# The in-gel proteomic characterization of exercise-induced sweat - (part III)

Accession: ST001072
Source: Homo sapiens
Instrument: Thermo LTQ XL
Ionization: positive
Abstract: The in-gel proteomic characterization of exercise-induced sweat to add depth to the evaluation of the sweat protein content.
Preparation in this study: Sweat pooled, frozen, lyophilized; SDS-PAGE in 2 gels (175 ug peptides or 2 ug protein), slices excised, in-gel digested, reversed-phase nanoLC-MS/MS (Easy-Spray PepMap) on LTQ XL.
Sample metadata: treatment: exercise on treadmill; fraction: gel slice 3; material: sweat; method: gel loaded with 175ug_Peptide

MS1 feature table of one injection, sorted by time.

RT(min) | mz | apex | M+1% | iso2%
14.98 | 709.817 | 5.0e3 | - | -
14.98 | 742.748 | 4.8e3 | - | -
14.99 | 978.752 | 6.9e3 | - | -
14.99 | 765.740 | 5.0e3 | - | -
15.01 | 360.029 | 5.0e3 | - | -
15.01 | 486.878 | 3.1e3 | - | -
15.06 | 772.770 | 4.6e3 | - | -
15.08 | 749.765 | 4.5e3 | - | -
15.11 | 750.764 | 4.5e3 | - | -
15.11 | 360.915 | 4.4e3 | - | -
15.14 | 900.737 | 6.6e3 | - | -
15.14 | 524.901 | 5.1e3 | - | -
15.14 | 689.770 | 3.7e3 | - | -
15.15 | 705.801 | 5.7e3 | - | -
15.15 | 775.810 | 3.9e3 | - | -
15.15 | 432.896 | 3.4e3 | - | -
15.15 | 510.828 | 3.1e3 | - | -
15.18 | 874.747 | 3.7e3 | - | -
15.20 | 738.770 | 4.9e3 | - | -
15.22 | 606.772 | 7.0e3 | - | -
15.22 | 700.825 | 6.3e3 | - | -
15.22 | 852.809 | 3.9e3 | - | -
15.24 | 578.883 | 5.3e3 | - | -
15.24 | 569.825 | 5.1e3 | - | -
15.24 | 590.854 | 4.2e3 | - | -
15.26 | 470.874 | 4.2e3 | - | -
15.29 | 784.748 | 3.2e3 | - | -
15.29 | 429.090 | 2.9e3 | - | -
15.31 | 421.861 | 4.6e3 | - | -
15.33 | 591.808 | 4.5e3 | - | -
15.33 | 702.864 | 3.7e3 | - | -
15.35 | 535.850 | 4.2e3 | - | -
15.35 | 487.823 | 4.0e3 | - | -
15.38 | 712.820 | 5.9e3 | - | -
15.38 | 586.877 | 4.8e3 | - | -
15.38 | 881.725 | 3.1e3 | - | -
15.38 | 664.731 | 3.1e3 | - | -
15.40 | 615.830 | 4.5e3 | - | -
15.40 | 707.740 | 2.8e3 | - | -
15.45 | 436.871 | 5.3e3 | - | -
15.45 | 745.750 | 5.3e3 | - | -
15.45 | 442.908 | 4.0e3 | - | -
15.45 | 709.735 | 3.5e3 | - | -
15.56 | 696.788 | 4.5e3 | - | -
15.56 | 676.791 | 3.7e3 | - | -
15.59 | 727.783 | 4.6e3 | - | -
15.59 | 754.806 | 3.7e3 | - | -
15.63 | 742.747 | 5.4e3 | - | -
15.63 | 421.004 | 4.5e3 | - | -
15.63 | 745.787 | 4.1e3 | - | -
15.63 | 602.847 | 3.3e3 | - | -
15.63 | 886.739 | 3.2e3 | - | -
15.66 | 394.905 | 6.4e3 | - | -
15.72 | 772.769 | 5.0e3 | - | -
15.72 | 907.690 | 3.6e3 | - | -
15.72 | 470.874 | 3.5e3 | - | -
15.73 | 857.742 | 3.3e3 | - | -
15.73 | 362.854 | 3.1e3 | - | -
15.76 | 654.803 | 4.6e3 | - | -
15.76 | 706.842 | 3.5e3 | - | -
15.76 | 702.804 | 3.4e3 | - | -
15.78 | 698.785 | 3.6e3 | - | -
15.80 | 619.807 | 4.6e3 | - | -
15.80 | 631.801 | 3.6e3 | - | -
15.82 | 535.850 | 3.3e3 | - | -
15.84 | 897.735 | 4.3e3 | - | -
15.84 | 745.749 | 3.6e3 | - | -
15.86 | 392.909 | 5.0e3 | - | -
15.91 | 844.818 | 3.7e3 | - | -
15.91 | 442.847 | 3.3e3 | - | -
15.91 | 586.876 | 3.1e3 | - | -
15.91 | 872.705 | 3.1e3 | - | -
15.91 | 696.788 | 3.0e3 | - | -
15.95 | 376.887 | 4.7e3 | - | -
15.98 | 606.772 | 4.8e3 | - | -
16.00 | 403.852 | 4.2e3 | - | -
16.00 | 691.767 | 3.1e3 | - | -
16.02 | 748.789 | 6.2e3 | - | -
16.02 | 1521.899 | 4.8e3 | - | -
16.02 | 884.765 | 4.2e3 | - | -
16.02 | 842.779 | 3.4e3 | - | -
16.02 | 881.762 | 3.2e3 | - | -
16.02 | 561.876 | 2.8e3 | - | -
16.08 | 634.804 | 3.1e3 | - | -
16.11 | 569.825 | 3.1e3 | - | -
16.13 | 750.765 | 5.2e3 | - | -
16.13 | 567.835 | 3.1e3 | - | -
16.15 | 487.823 | 3.3e3 | - | -
16.17 | 556.888 | 3.7e3 | - | -
16.19 | 654.804 | 3.9e3 | - | -
16.19 | 734.846 | 3.2e3 | - | -
16.19 | 374.855 | 2.2e3 | - | -
16.24 | 352.898 | 5.3e3 | - | -
16.24 | 415.037 | 4.4e3 | - | -
16.24 | 577.900 | 3.9e3 | - | -
16.24 | 362.854 | 3.1e3 | - | -
16.26 | 469.890 | 3.1e3 | - | -
16.27 | 823.765 | 4.5e3 | - | -
16.33 | 403.852 | 3.5e3 | - | -
16.33 | 745.749 | 3.4e3 | - | -
